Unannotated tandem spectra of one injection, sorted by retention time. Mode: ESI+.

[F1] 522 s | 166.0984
83.0607	11
84.0442	7
124.0874	100
125.0701	7

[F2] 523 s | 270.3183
85.0981	4
99.1129	4
171.0081	4
179.0662	4
182.0583	6
189.1158	5
208.7836	8
223.1737	6
242.0948	4
251.2037	5
270.3150	100

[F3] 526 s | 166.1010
97.0784	9
107.0593	5
124.0870	100
125.0690	9
125.0929	7
139.0654	4
148.0826	19
150.0647	6
166.0983	98

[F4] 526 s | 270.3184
128.1037	3
161.0900	2
187.1119	4
205.1239	4
210.9881	3
270.3177	100

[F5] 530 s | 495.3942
98.9829	100
100.9854	2
116.9872	6
119.0002	3
121.0108	3
267.1751	22
268.1743	12
283.2636	2
289.1571	4
381.3232	2
435.3527	9
436.3627	8
452.3800	2
452.4980	2
457.3314	5
457.3584	6
492.5648	2
493.5650	6

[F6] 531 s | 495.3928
87.0419	3
98.9838	100
99.1117	3
116.9934	8
173.0440	2
177.0803	3
267.1702	13
273.1718	2
283.1706	3
370.9483	3
422.3417	3
427.7638	3
435.3558	18
436.3611	8
453.3436	5
457.3380	16
493.5512	5
495.3860	2

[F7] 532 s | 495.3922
98.9839	100
267.1725	14
269.1785	3
435.3618	31
436.3645	6
453.3200	3
454.3385	2
457.3392	10
493.5370	3

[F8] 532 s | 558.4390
81.0347	5
98.9812	12
99.0783	7
108.0834	4
117.0903	33
122.0941	6
124.0865	100
125.0806	12
126.0644	4
166.1291	4
175.1329	9
177.1349	4
196.1439	5
215.1445	15
244.1721	7
273.1854	5
332.8092	5
539.2605	4

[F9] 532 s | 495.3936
98.9831	100
116.9932	6
187.0350	3
267.1730	23
435.3578	24
436.3597	5
457.2766	2
457.3398	7

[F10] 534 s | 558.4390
80.0652	3
98.9824	5
116.9926	4
123.0922	8
124.0866	100
126.0669	7
175.1340	10
186.1179	7
215.1401	7
237.1910	3
264.1706	3
291.2130	8
303.2128	4
309.0848	3
331.2123	3
389.2584	5
549.8847	4
556.4247	4

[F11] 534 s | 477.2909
98.9836	100
100.9895	4
116.9917	5
167.0716	2
253.0495	2
267.1710	18
365.1670	2
431.3529	4
432.3578	4
435.3608	10
436.3608	4

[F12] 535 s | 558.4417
82.0729	4
87.0426	7
98.9795	9
117.0881	7
123.0906	9
124.0869	100
125.0849	16
126.0640	11
137.1090	4
146.1102	5
150.1045	4
175.1282	7
185.1139	5
186.1240	5
190.9016	4
215.1431	6
371.1627	5
435.3593	9

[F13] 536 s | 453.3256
85.0998	10
98.9824	100
116.9943	15
124.0891	6
161.0826	6
187.0334	28
188.0406	4
188.1837	5
190.8981	4
267.1698	10
268.1725	9
270.0267	5
285.1749	4
289.1451	4
292.1689	6
342.1862	5
406.3755	5
435.3643	9

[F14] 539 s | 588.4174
117.0843	47
153.0741	47
158.1134	61
163.0618	58
179.0645	51
186.1222	84
188.1356	56
229.1603	60
310.3072	63
331.3042	75
371.2046	47
384.9700	56
418.3097	63
487.3182	49
585.2823	68
585.4858	54
585.5965	100
586.4166	74

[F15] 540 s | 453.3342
98.9827	51
157.1203	7
187.0095	6
187.0362	39
188.0391	11
205.0399	9
231.1211	5
238.1876	5
254.9624	7
267.1702	10
284.8201	9
402.8188	7
411.2698	4
433.2277	6
436.3663	6
450.3752	6
451.2180	5
453.3394	100

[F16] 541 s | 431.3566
85.1022	2
98.9830	100
116.9947	6
151.0738	4
159.1134	3
165.0562	2
165.0886	4
167.0708	14
177.0841	2
207.1022	3
221.1167	2
249.1900	2
267.1705	5
431.3516	37

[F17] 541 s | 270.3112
156.0100	44
184.8897	42
230.1419	100
231.1255	49
243.1210	36

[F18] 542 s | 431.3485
98.9829	100
116.9929	8
137.0580	3
151.0745	4
165.0921	2
167.0704	11
173.0946	2
175.0782	3
179.0696	2
189.0933	3
267.1709	6
429.2749	4
429.3116	4
431.3498	17

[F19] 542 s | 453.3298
98.9837	23
116.9903	3
187.0365	26
188.0377	12
205.0616	3
236.8871	2
261.2104	3
267.1760	3
268.1780	3
284.8112	4
289.1578	3
304.1797	4
407.3283	2
411.0689	3
436.3673	3
450.3052	3
450.4170	3
453.3347	100

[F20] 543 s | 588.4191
117.0891	100
119.0836	28
152.0775	34
157.1234	33
176.1360	40
186.1242	53
247.8311	37
272.1933	43
273.2446	24
310.3028	28
321.3332	25
351.7317	25
404.3541	24
437.2754	24
505.3353	32
531.8442	29
558.0163	33
582.3606	26

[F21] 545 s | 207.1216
125.0696	5
133.0655	8
148.0894	17
150.0642	4
165.1144	23
166.0984	5
207.1211	100

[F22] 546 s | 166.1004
83.0559	4
124.0542	7
124.0858	100
125.0793	13
148.0457	5
149.0728	5

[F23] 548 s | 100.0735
98.9823	100
99.0551	11
99.0898	19
100.0476	27
100.0735	86

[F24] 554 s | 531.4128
85.0971	6
95.0838	6
101.0698	100
102.0751	15
149.0588	10
181.0907	12
209.9162	10
273.9848	11
293.2541	6
320.1545	7
331.2138	10
431.3474	21
432.3571	6
515.5262	7
529.3600	6
529.4266	6
529.5404	7
531.4196	12

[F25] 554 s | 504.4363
75.1013	72
126.0685	48
161.1280	56
162.1357	38
176.1022	48
205.1935	52
338.2304	42
399.2245	54
415.2226	40
431.3452	100
433.3565	40
445.0968	42
445.3030	50
457.2824	44
459.2655	58
485.3522	54
501.3408	86
501.9612	56

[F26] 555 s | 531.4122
96.0557	3
98.0725	4
101.0700	100
102.0735	12
102.1301	5
146.1084	5
163.1463	3
175.1353	4
198.9092	4
212.0628	3
265.1012	3
335.1051	3
346.2141	3
414.3478	3
431.3489	17
432.3493	7
528.4275	3
528.9844	3

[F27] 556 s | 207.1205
123.0455	7
147.0862	8
148.0873	9
150.0611	7
165.1138	36
166.1013	4
166.1134	6
167.0956	6
207.1239	100

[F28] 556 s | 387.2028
97.0682	16
126.0230	13
327.1750	17
341.2736	14
342.1953	17
345.1344	11
370.2111	13
371.1763	12
385.0235	12
385.1761	15
385.2509	100
385.2884	40

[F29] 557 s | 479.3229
85.0981	7
98.9835	100
116.9951	11
157.0970	5
165.0543	6
167.0718	14
168.0734	8
193.0829	7
221.1143	5
267.1695	17
268.1768	5
351.2948	5
413.3473	4
431.3498	46
432.3520	34
435.3665	6
436.3618	9
479.3215	46

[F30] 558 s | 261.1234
90.9747	69
121.0652	100
175.0591	88
201.0780	100
215.1241	100
242.0922	62
259.2797	88

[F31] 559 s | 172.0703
129.0645	8
130.0605	100
130.9979	9
146.0917	5
154.0791	5
154.1190	5
157.0669	6

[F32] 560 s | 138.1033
110.0772	8
121.0676	10
122.0842	6
138.1018	100

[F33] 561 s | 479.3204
88.1088	3
98.9831	100
127.1483	5
133.0885	3
166.7908	3
182.0888	3
183.9306	3
191.1066	5
267.1758	13
268.1781	4
283.1695	4
311.1373	3
331.6989	3
431.3549	15
432.3521	11
435.3488	10
436.3581	7
479.3239	60

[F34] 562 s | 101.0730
100.0742	13
101.0705	100
101.1089	4

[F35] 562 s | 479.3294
85.0959	5
98.9835	100
116.9935	16
123.0927	5
124.9447	5
142.9473	4
161.1000	5
167.0693	5
181.0852	5
192.0841	6
267.1775	14
267.2457	4
268.1708	6
282.2854	5
311.1352	12
431.3561	9
435.3531	17
479.3253	62

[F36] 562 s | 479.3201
90.9722	3
98.9838	80
113.0595	2
116.9942	3
124.9383	3
167.0681	3
213.9891	3
243.2377	2
267.1700	8
311.1358	7
425.9686	3
431.3550	7
432.3525	7
435.3658	8
436.3601	3
465.3745	3
477.2855	3
479.3248	100

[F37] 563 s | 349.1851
80.9410	7
149.1379	12
162.9011	6
181.9476	8
185.1723	5
189.1019	7
235.1319	8
347.1288	8
347.2210	8
349.1839	100

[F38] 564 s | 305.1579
91.0480	8
113.0565	4
168.0440	5
212.2363	9
303.1382	4
303.1773	7
305.1536	100

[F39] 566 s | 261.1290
133.0630	5
156.0968	4
190.0974	3
196.1168	6
203.1013	6
244.1566	7
259.1071	4
261.1319	100

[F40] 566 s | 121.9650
103.9602	18
107.0723	32
121.9642	100

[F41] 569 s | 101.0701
100.0729	12
101.0701	100
101.1056	4

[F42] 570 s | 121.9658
94.0657	47
120.1099	53
121.9673	100

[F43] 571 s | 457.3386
104.0088	3
105.0709	2
121.0159	3
145.0999	2
165.1312	2
176.0817	2
187.0446	4
237.0530	2
242.8492	3
287.9825	2
336.1814	2
343.1141	2
400.0290	3
415.2539	3
439.3076	2
454.3442	2
455.3326	3
457.3430	100

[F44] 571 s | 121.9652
105.0690	37
121.9653	100

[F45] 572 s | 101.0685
85.0255	3
101.0701	100

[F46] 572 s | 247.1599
124.0864	100
125.0902	10
139.9146	4
148.0863	17
165.1139	6

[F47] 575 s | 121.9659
121.0770	14
121.0999	10
121.9656	100
122.0698	48
122.0950	35

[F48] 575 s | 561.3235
98.9857	10
124.0849	35
125.0721	15
126.0682	8
158.9561	8
233.0299	8
282.2754	15
297.1192	13
310.3173	37
457.2768	13
469.3190	10
479.3258	15
493.3487	8
558.4315	13
559.2056	10
559.3874	100
559.5187	44
561.3277	56

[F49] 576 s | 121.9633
90.9350	15
121.9653	100

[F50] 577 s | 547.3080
87.0424	5
152.9822	6
184.8906	9
215.1450	9
234.8746	6
235.1524	6
249.2057	6
311.1342	11
324.6711	8
378.8959	6
388.7614	6
466.9726	9
479.3224	100
480.3230	23
481.1681	6
485.4352	6
545.3693	14
547.3114	12

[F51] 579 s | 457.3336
161.1359	14
173.1183	17
180.9942	24
205.0418	14
267.2859	20
269.1842	16
275.0062	15
288.8823	19
289.1567	61
290.1532	25
316.9793	21
343.1378	15
358.9569	20
398.1975	24
454.3355	37
455.1419	22
455.2968	24
455.3292	100

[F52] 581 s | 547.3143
98.9793	6
142.0544	6
153.0667	7
157.0743	8
213.0354	6
311.1337	9
312.1503	6
378.9739	7
426.8206	7
461.4186	6
477.8657	7
479.3216	100
480.3313	29
488.3666	6
491.9438	6
545.2736	6
545.3659	17
547.3061	18

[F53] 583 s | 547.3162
87.0437	8
106.9635	6
111.0896	6
111.1155	8
133.1062	7
211.0401	15
311.1303	8
380.1736	8
479.3250	100
480.3218	28
480.3881	8
516.7106	7
541.6097	6
544.3442	7
544.8195	8
545.3622	18
545.4114	13
547.3113	20

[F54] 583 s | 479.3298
80.9496	3
98.9824	12
124.9363	7
145.1051	2
215.0495	2
267.1584	5
277.2939	2
292.1982	2
309.1324	2
311.1364	7
311.2896	2
329.1444	2
395.0153	2
431.3519	3
432.3524	3
436.3555	4
459.2938	2
479.3232	100

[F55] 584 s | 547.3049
111.0643	5
127.1446	5
147.0145	5
168.0307	4
175.1310	5
226.9519	4
282.2969	6
296.2574	5
311.1280	7
331.1715	4
333.1098	5
479.3306	100
479.6700	6
480.3302	20
511.8170	5
544.5451	5
545.3661	22
547.3107	16

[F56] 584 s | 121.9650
121.9652	100
122.0759	33

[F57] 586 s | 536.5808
90.9775	4
101.0698	23
124.9344	6
134.0750	4
198.0061	4
202.0770	4
233.0307	4
282.2781	18
283.2849	6
284.2914	9
299.3054	8
408.7685	5
477.4779	5
479.3268	14
533.4006	5
533.4935	8
534.4965	6
536.5776	100

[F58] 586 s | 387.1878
82.9464	26
185.8819	22
197.0815	25
211.0365	25
216.8901	24
284.1598	30
299.9292	18
317.1259	22
324.8026	20
329.1539	36
338.1997	27
341.1926	92
342.2077	36
370.3303	20
376.1949	31
385.1790	25
385.2079	19
385.2539	100

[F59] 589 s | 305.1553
91.0555	11
104.0082	4
138.9080	4
159.1127	3
163.0021	6
168.0343	9
184.8971	7
190.0148	4
212.2435	6
221.1909	6
244.0682	6
244.1115	4
265.1206	5
303.1430	12
305.1550	100

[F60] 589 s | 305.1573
87.9756	5
92.0582	13
151.0146	7
162.9959	5
168.0344	15
170.0247	6
190.0195	4
212.2380	9
244.1243	6
255.0575	6
303.1357	16
305.1570	100

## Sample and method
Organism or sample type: Homo sapiens
Mass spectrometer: maXis
Study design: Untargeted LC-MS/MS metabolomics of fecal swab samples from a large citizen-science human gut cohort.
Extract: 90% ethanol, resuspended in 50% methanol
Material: feces
Project: AmericanGut3K dataset
Keywords: Fecal
Accession: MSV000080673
